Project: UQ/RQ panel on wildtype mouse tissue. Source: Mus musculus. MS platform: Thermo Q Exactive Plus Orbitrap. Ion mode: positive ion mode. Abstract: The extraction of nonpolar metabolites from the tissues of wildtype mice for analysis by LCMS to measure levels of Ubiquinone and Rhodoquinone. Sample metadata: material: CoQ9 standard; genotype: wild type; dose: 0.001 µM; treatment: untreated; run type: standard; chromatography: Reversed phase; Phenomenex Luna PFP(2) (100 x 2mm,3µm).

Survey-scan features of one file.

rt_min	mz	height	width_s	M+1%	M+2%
11.23	663.5	4.4e4	3	-	-
11.23	790.6	2.6e4	40	-	-
11.23	647.5	2.1e4	1	-	-
11.24	812.6	6.1e4	1	-	-
11.24	603.5	1.8e4	2	-	-
11.24	909.5	2.2e4	1	-	-
11.25	909.5	2.2e4	1	-	-
11.25	605.5	9.3e3	2	46	-
11.26	758.6	6.8e4	3	-	-
11.26	603.5	1.8e4	1	-	-
11.26	605.5	1.1e4	1	-	-
11.26	812.6	5.9e4	1	-	-
11.27	909.5	2.4e4	2	-	-
11.28	812.6	6.5e4	1	-	-
11.28	758.6	6.9e4	4	-	-
11.28	603.5	1.8e4	2	-	-
11.29	605.6	1.3e4	2	-	-
11.29	904.6	6.1e4	2	-	-
11.29	909.5	2.2e4	2	-	-
11.30	625.5	1.2e4	2	-	-
11.30	605.5	9.6e3	1	-	-
11.31	812.6	6.2e4	2	-	-
11.32	904.6	5.8e4	1	-	-
11.32	647.5	1.9e4	3	-	-
11.32	603.5	2.0e4	2	38	-
11.33	663.5	4.7e4	14	-	-
11.33	605.5	1.1e4	1	-	-
11.33	909.5	2.3e4	1	-	-
11.35	758.6	7.0e4	1	-	-
11.35	909.5	2.2e4	1	-	-
11.35	605.5	9.2e3	1	-	-
11.35	812.6	6.6e4	2	-	-
11.36	603.5	1.9e4	7	-	-
11.36	625.5	1.4e4	2	-	-
11.37	909.5	2.4e4	2	-	-
11.37	625.5	1.2e4	1	-	-
11.37	817.7	1.2e4	4	-	-
11.37	812.6	6.4e4	2	-	-
11.38	651.5	1.3e4	20	-	-
11.38	605.5	1.0e4	1	-	-
11.39	758.6	6.8e4	1	-	-
11.39	629.5	3.6e4	10	-	-
11.40	812.6	5.9e4	2	-	-
11.41	909.5	2.3e4	2	-	-
11.41	625.5	1.2e4	1	-	-
11.43	812.6	5.9e4	1	-	-
11.44	812.6	5.5e4	1	-	-
11.45	605.5	1.1e4	1	-	-
11.46	812.6	5.8e4	2	-	-
11.47	663.5	4.4e4	2	-	-
11.47	603.5	1.7e4	1	43	-
11.47	605.5	1.1e4	1	-	-
11.49	647.5	1.9e4	1	-	-
